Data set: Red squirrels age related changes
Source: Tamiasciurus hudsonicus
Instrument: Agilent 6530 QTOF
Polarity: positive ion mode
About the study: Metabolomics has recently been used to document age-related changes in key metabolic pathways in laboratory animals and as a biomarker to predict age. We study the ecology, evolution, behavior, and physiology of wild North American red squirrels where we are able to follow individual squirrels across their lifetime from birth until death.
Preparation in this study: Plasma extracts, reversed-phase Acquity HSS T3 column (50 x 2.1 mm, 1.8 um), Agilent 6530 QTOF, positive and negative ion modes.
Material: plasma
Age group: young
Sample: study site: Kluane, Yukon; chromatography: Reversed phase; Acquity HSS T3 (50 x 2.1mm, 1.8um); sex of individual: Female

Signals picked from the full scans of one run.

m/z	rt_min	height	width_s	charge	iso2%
818.589	23.34	2.2e4	7	1	22
367.262	23.35	4.8e4	3	1	-
321.280	23.36	4.5e4	4	1	-
606.450	23.36	3.1e4	4	1	-
343.262	23.36	2.0e4	3	1	-
816.577	23.39	6.1e4	5	1	-
453.335	23.39	6.1e4	5	1	7
175.622	23.40	3.5e4	3	2	-
772.550	23.41	2.6e4	6	1	20
441.299	23.41	3.0e4	10	-	-
672.578	23.45	3.3e4	22	1	12
297.279	23.50	5.3e4	3	1	4
816.577	23.50	3.6e4	5	-	-
594.450	23.50	3.0e4	3	-	-
168.117	23.50	2.6e4	3	2	-
188.630	23.50	2.2e4	3	2	-
541.355	23.51	7.4e4	3	1	11
525.361	23.52	5.6e4	3	1	10
671.575	23.55	7.2e4	22	-	-
186.981	23.56	2.4e4	55	-	-
585.382	23.56	1.9e4	3	1	-
184.986	23.57	6.2e4	55	-	-
141.960	23.57	1.9e4	55	-	-
881.752	23.58	2.3e4	22	1	-
99.969	23.58	2.3e4	55	-	-
125.986	23.59	9.5e4	56	-	-
802.599	23.60	1.9e4	5	1	21
485.362	23.61	2.0e5	4	1	6
445.369	23.61	7.8e4	4	1	6
140.995	23.63	2.0e4	55	-	-
567.371	23.65	2.0e4	5	1	19
675.545	23.66	1.2e5	4	1	9
697.526	23.66	3.0e4	3	1	12
145.954	23.68	2.7e4	55	-	-
877.728	23.68	1.7e4	23	-	-
143.959	23.70	7.1e4	55	-	-
168.983	23.70	4.8e4	56	-	-
555.370	23.71	8.6e4	3	1	10
608.467	23.71	5.0e4	4	1	10
539.376	23.72	5.3e4	3	1	11
84.960	23.72	4.0e4	55	-	-
701.561	23.76	2.2e5	4	1	10
723.544	23.76	8.4e4	3	1	10
370.257	23.76	2.6e4	4	2	-
641.408	23.77	1.6e5	4	1	12
497.365	23.78	1.4e5	4	1	9
800.577	23.78	2.5e4	9	1	-
774.566	23.80	2.4e4	4	1	-
721.587	23.81	4.0e4	3	1	-
625.413	23.81	3.3e4	3	1	-
901.727	23.82	3.8e4	22	1	-
899.714	23.82	2.4e4	22	1	-
849.695	23.82	2.4e4	22	-	-
669.560	23.84	8.6e4	6	1	-
754.540	23.86	9.3e4	6	1	13
776.524	23.86	5.6e4	4	1	29
689.562	23.86	3.8e5	4	1	10
711.544	23.86	1.8e5	3	1	9
481.369	23.86	2.4e4	3	1	13
364.257	23.86	2.3e4	4	2	-
469.366	23.88	8.0e4	2	-	-
719.570	23.88	2.4e4	4	1	-
569.386	23.90	1.3e6	3	1	11
429.374	23.90	8.2e4	3	1	-
592.461	23.90	3.1e4	4	1	14
293.179	23.90	2.9e4	3	-	-
620.492	23.90	2.2e4	4	1	18
564.431	23.91	3.1e5	3	1	13
839.570	23.91	3.8e4	3	2	-
848.558	23.91	2.9e4	3	2	-
547.404	23.91	5.8e5	4	1	10
823.574	23.92	4.8e4	3	2	-
831.574	23.92	4.1e4	3	2	-
553.390	23.93	1.5e6	6	1	11
531.408	23.94	1.9e6	4	1	11
815.578	23.94	5.6e4	3	2	-
604.497	23.94	3.4e4	6	1	17
576.465	23.94	3.3e4	6	1	-
730.537	23.95	8.8e4	4	1	12
804.551	23.96	8.4e4	7	1	15
550.385	23.96	1.9e4	3	2	-
285.181	23.97	3.6e4	4	2	-
742.537	23.97	1.9e4	4	1	13
780.555	23.99	5.8e5	5	1	13
145.954	24.01	2.0e4	7	1	-
802.538	24.01	2.1e5	4	1	-
125.986	24.01	6.6e4	7	-	-
168.982	24.01	3.3e4	7	1	4
409.754	24.01	3.3e4	4	2	-
84.960	24.01	2.8e4	7	-	-
143.959	24.02	4.8e4	7	-	-
184.985	24.02	4.3e4	6	1	39
756.556	24.05	6.7e5	4	1	13
778.538	24.05	2.8e5	3	1	-
397.754	24.05	5.4e4	3	2	-
476.315	24.05	2.0e4	4	1	6
810.564	24.05	1.8e4	4	1	19
703.576	24.09	1.4e6	5	1	11
725.558	24.11	2.6e5	5	1	10
722.545	24.11	3.4e4	4	2	-
400.764	24.11	2.1e4	5	2	-
371.265	24.11	7.0e4	6	2	-
852.551	24.12	2.5e4	3	1	-
790.536	24.14	2.4e4	4	1	-
768.555	24.15	5.5e4	3	1	15
828.553	24.16	2.4e5	3	1	24
422.762	24.16	4.6e4	3	2	-
806.571	24.16	7.1e5	3	1	14
766.538	24.17	2.8e4	3	1	-
744.556	24.18	1.1e5	3	1	13
782.572	24.21	1.2e6	6	1	14
756.556	24.21	5.3e5	5	1	12
740.528	24.23	1.9e4	4	1	12
778.538	24.24	9.5e4	7	-	-
729.592	24.24	7.6e4	4	1	11
804.553	24.25	2.4e5	10	1	-
410.762	24.25	4.6e4	10	2	-
754.537	24.28	6.4e4	4	1	-
125.986	24.28	5.9e4	9	-	-
143.959	24.28	4.3e4	9	-	-
184.985	24.28	3.6e4	9	1	41
84.960	24.28	2.5e4	9	-	-
732.555	24.29	1.6e5	4	1	12
168.982	24.29	2.8e4	9	1	5
727.572	24.31	3.1e4	4	1	-
705.591	24.31	1.2e5	4	1	11
770.569	24.31	4.4e4	6	1	19
806.570	24.34	6.5e5	4	1	-
828.552	24.34	1.8e5	4	1	-
422.761	24.35	3.4e4	4	2	-
717.591	24.36	8.8e4	4	1	12
832.585	24.36	7.4e4	4	1	16
854.567	24.36	2.0e4	4	1	-
764.526	24.36	1.9e4	4	1	-
808.582	24.37	1.5e5	5	1	13
782.572	24.40	1.5e6	4	1	14
758.571	24.49	1.7e6	7	1	13
780.553	24.51	2.0e5	4	1	-
770.569	24.51	1.9e4	3	1	-
398.762	24.51	3.0e4	4	2	-
792.585	24.51	1.9e4	4	1	23
830.568	24.53	1.3e5	4	1	21
423.769	24.53	1.9e4	3	2	-
808.586	24.54	9.3e5	4	1	15
746.569	24.56	2.9e4	4	1	12
766.540	24.56	2.1e4	4	1	-
742.544	24.62	4.1e4	4	1	12
806.568	24.63	2.1e5	11	1	-
411.770	24.64	3.3e4	5	2	-
125.986	24.65	2.5e4	4	-	-
731.607	24.67	2.6e5	5	1	11
784.587	24.68	1.7e6	12	1	14
753.588	24.68	2.4e4	6	1	19
808.586	24.69	5.7e5	4	1	-
830.567	24.69	5.4e4	4	1	-
369.352	24.70	1.7e5	5	1	4
766.573	24.70	9.9e4	4	1	-
834.601	24.71	1.6e5	5	1	15
768.588	24.71	6.0e4	4	1	14
796.587	24.72	4.4e5	4	1	14
818.568	24.72	4.5e4	5	1	-
724.528	24.72	1.9e4	4	1	21
792.588	24.73	2.8e4	4	1	-
734.571	24.74	2.8e5	4	1	11
756.554	24.74	3.6e4	5	1	-
742.572	24.75	2.3e4	4	1	-
125.986	24.76	3.1e4	9	-	-
143.959	24.76	1.9e4	8	-	-
772.587	24.77	6.2e5	5	1	13
810.602	24.77	3.2e5	8	1	14
794.570	24.77	1.1e5	4	1	-
832.583	24.77	6.2e4	7	1	-
405.769	24.77	1.9e4	4	2	-
786.592	24.82	1.2e5	5	-	-
768.589	24.83	1.1e5	4	1	11
790.570	24.83	1.9e4	4	1	-
757.621	24.85	3.6e4	4	-	-
744.590	24.87	5.7e4	6	1	14
760.586	24.91	1.7e6	7	1	13
779.558	24.92	2.1e4	6	2	-
782.568	24.93	2.6e5	8	1	-
780.574	24.93	2.0e4	5	1	-
478.330	24.93	1.9e4	8	1	6
399.770	24.94	4.4e4	5	2	-
143.959	24.97	2.4e4	7	-	-
184.985	24.97	2.1e4	7	-	-
834.603	24.98	4.7e5	4	1	19
794.607	24.98	2.3e5	4	1	15
856.584	24.98	1.2e5	4	1	19
816.586	24.98	5.4e4	4	1	18
125.986	24.98	4.1e4	7	-	-
436.778	24.98	2.1e4	4	2	-
168.982	24.99	1.8e4	7	-	-
792.574	25.01	3.6e4	4	1	-
745.620	25.02	4.3e4	4	1	11
798.601	25.02	3.7e4	5	1	17
808.584	25.02	1.3e5	3	1	-
770.606	25.02	8.1e4	4	1	15
412.778	25.02	2.2e4	3	2	-
832.585	25.04	8.9e4	5	1	-
810.604	25.07	1.1e6	5	1	15
786.603	25.19	1.6e6	7	1	14
744.558	25.20	4.8e4	5	1	12
810.601	25.22	1.6e5	6	1	-
808.585	25.22	2.2e5	9	1	-
832.584	25.22	2.4e4	11	1	-
836.617	25.23	9.9e4	5	1	19
412.777	25.23	3.8e4	9	2	-
858.597	25.24	2.3e4	5	1	22
720.591	25.24	1.9e4	5	1	13
413.278	25.25	1.9e4	10	-	-
774.602	25.28	1.8e5	6	1	13
758.600	25.29	2.3e4	6	1	43
796.590	25.30	5.6e4	6	1	-
792.587	25.34	2.1e4	5	1	-
770.605	25.35	5.4e4	5	1	16
818.602	25.35	2.8e4	6	1	-
728.560	25.37	5.2e4	4	1	12
824.615	25.37	3.1e4	5	1	18
750.542	25.37	2.1e4	4	1	25
776.564	25.37	3.9e4	4	1	18
768.588	25.38	3.6e4	5	1	-
746.607	25.39	1.3e5	5	1	12
834.599	25.42	2.0e5	11	1	-
781.618	25.42	2.3e4	6	1	19
812.617	25.42	8.8e5	9	1	15
759.638	25.42	1.6e5	6	1	12
425.785	25.42	3.5e4	11	2	-
836.615	25.46	1.8e5	6	1	16
858.598	25.46	3.4e4	6	1	-
794.604	25.47	4.9e4	6	1	-
752.561	25.51	1.4e5	5	1	13
774.545	25.51	3.4e4	5	1	-
824.617	25.52	5.7e4	6	1	15
685.437	25.53	2.2e4	5	1	14
820.621	25.53	1.9e4	7	1	-
762.603	25.54	1.4e5	5	1	12
784.585	25.55	4.4e4	6	-	-
770.605	25.55	3.4e4	4	1	-
778.575	25.57	3.4e4	5	1	21
728.560	25.58	1.2e5	5	1	13
800.617	25.59	2.1e5	5	1	14
750.542	25.59	3.9e4	5	1	-
822.603	25.61	8.0e4	6	1	-
143.959	25.62	4.1e4	15	-	-
184.985	25.62	3.7e4	14	1	37
125.986	25.62	7.5e4	15	-	-
84.960	25.64	3.2e4	15	-	-
168.982	25.64	3.1e4	14	-	-
818.605	25.66	8.9e4	4	1	-
796.623	25.67	2.3e5	5	1	15
776.559	25.68	2.4e4	5	1	-
785.652	25.68	2.0e4	5	-	-
754.576	25.69	9.4e4	5	1	15
810.600	25.70	2.2e5	13	1	-
413.785	25.70	3.8e4	11	2	-
788.618	25.72	1.3e6	8	1	14
772.624	25.75	2.1e5	7	1	13
746.571	25.77	2.2e4	6	1	15
730.576	25.78	1.4e5	5	1	12
752.557	25.80	3.9e4	5	1	-
811.647	25.82	1.4e5	5	1	12
833.650	25.84	3.5e4	5	1	21
184.985	25.92	4.1e4	31	-	-
773.648	25.92	4.1e4	7	1	14
795.629	25.92	2.3e4	7	-	-
615.496	25.95	3.3e4	5	1	10
814.633	25.99	2.3e5	13	1	15
836.615	25.99	1.6e5	12	1	-
426.793	26.00	1.9e4	11	2	-
838.631	26.02	5.1e4	8	1	10
860.614	26.02	2.3e4	6	1	20
799.661	26.07	2.6e4	16	1	14
665.513	26.08	2.0e4	7	1	13
168.982	26.13	3.9e4	30	1	-
143.959	26.15	4.7e4	31	-	-
145.954	26.15	1.8e4	31	-	-
669.559	26.16	1.8e4	26	1	-
84.960	26.17	3.6e4	31	-	-
798.637	26.17	2.4e4	11	-	-
616.566	26.19	2.3e4	6	1	11
636.558	26.20	2.2e4	5	1	13
756.591	26.20	2.0e4	8	1	29
641.514	26.21	2.9e5	5	1	9
748.623	26.22	4.1e4	7	1	14
569.368	26.22	2.3e4	5	1	17
772.620	26.23	1.8e4	7	1	18
730.576	26.27	3.2e4	4	1	14
892.740	26.27	2.9e4	9	-	-
907.772	26.27	2.3e4	13	1	-
840.649	26.27	1.8e4	6	1	21
84.953	26.32	3.7e4	8	-	-
907.773	26.34	2.8e4	3	-	-
168.993	26.36	3.8e4	8	-	-
669.717	26.36	2.6e4	8	1	-
637.633	26.36	2.2e4	6	1	15
185.000	26.37	4.0e4	8	-	-
143.964	26.38	4.6e4	8	-	-
897.931	26.39	3.0e5	8	1	21
892.972	26.39	3.8e4	8	1	28
908.009	26.39	3.2e4	8	1	25
901.959	26.39	2.3e4	9	-	-
369.417	26.39	1.7e4	8	1	-
881.986	26.40	2.8e4	8	1	-
774.640	26.47	7.4e4	7	1	15
796.622	26.47	4.9e4	6	1	16
787.672	26.49	1.9e5	7	1	13
809.653	26.49	9.8e4	6	1	15
732.592	26.50	4.7e4	6	1	13
754.574	26.50	1.9e4	6	1	-
790.635	26.58	2.7e4	8	1	-
812.616	26.59	2.3e4	7	-	-
813.685	26.62	2.3e5	7	1	14
835.667	26.62	1.5e5	6	1	15
426.319	26.62	1.9e4	8	2	-
617.514	26.78	8.6e4	6	1	9
901.727	26.78	3.4e4	36	-	-
902.757	26.79	2.0e4	33	-	-
816.651	26.81	3.6e4	11	1	16
875.711	27.02	2.8e4	87	-	-
643.529	27.09	2.3e5	7	1	10
603.535	27.10	2.0e4	8	1	12
667.532	27.12	3.3e4	7	1	-
801.686	27.17	8.7e4	10	1	14
823.667	27.17	3.5e4	6	1	18
882.762	27.32	4.5e4	76	-	-
881.759	27.36	7.3e4	77	-	-
907.772	27.38	8.3e4	166	1	24
842.664	27.43	2.3e4	9	1	19
669.557	27.53	2.9e4	44	1	-
644.597	27.58	5.3e4	8	1	11
622.615	27.58	2.1e4	7	1	12
671.594	27.78	3.2e4	7	-	-
670.604	27.79	4.5e4	8	-	-
815.702	27.96	8.9e4	10	1	15
837.684	27.97	5.0e4	6	1	16
903.747	28.37	4.2e4	69	-	-
904.753	28.39	2.7e4	69	-	-
645.544	28.43	3.3e4	8	1	14
658.612	28.49	5.2e4	8	1	12
636.630	28.49	2.3e4	8	1	12
671.574	28.79	2.1e4	77	-	-
672.628	29.58	6.9e4	9	1	12
650.646	29.58	2.7e4	10	1	12
